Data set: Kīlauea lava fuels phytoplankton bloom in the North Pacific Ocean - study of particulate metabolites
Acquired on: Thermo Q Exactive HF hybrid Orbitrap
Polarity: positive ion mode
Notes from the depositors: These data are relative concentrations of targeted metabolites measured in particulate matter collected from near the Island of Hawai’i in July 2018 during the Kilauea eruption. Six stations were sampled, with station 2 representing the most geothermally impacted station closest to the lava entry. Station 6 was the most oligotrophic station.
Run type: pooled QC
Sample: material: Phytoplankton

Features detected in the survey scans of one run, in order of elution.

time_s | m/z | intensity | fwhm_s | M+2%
1075 | 347.9611 | 3.6e4 | 75 | -
1076 | 103.9559 | 3.6e5 | 8 | -
1076 | 147.9773 | 6.9e4 | 351 | -
1076 | 110.5220 | 5.1e4 | 3 | -
1076 | 425.2875 | 1.2e5 | 102 | -
1076 | 217.1046 | 7.5e4 | 84 | -
1076 | 162.9070 | 6.3e4 | 30 | -
1076 | 203.9336 | 4.7e4 | 34 | -
1076 | 814.9898 | 3.3e4 | 54 | -
1077 | 105.9541 | 1.5e5 | 310 | -
1077 | 145.9792 | 1.5e5 | 451 | -
1077 | 298.7874 | 7.4e4 | 57 | -
1077 | 262.9262 | 5.9e4 | 24 | -
1077 | 96.9223 | 4.6e4 | 83 | -
1077 | 171.0997 | 3.5e4 | 89 | -
1077 | 136.0216 | 1.6e5 | 38 | -
1077 | 107.9672 | 3.8e4 | 13 | -
1079 | 124.0953 | 2.2e5 | 2 | -
1079 | 116.0709 | 1.2e5 | 2 | -
1079 | 109.5219 | 1.6e5 | 2 | -
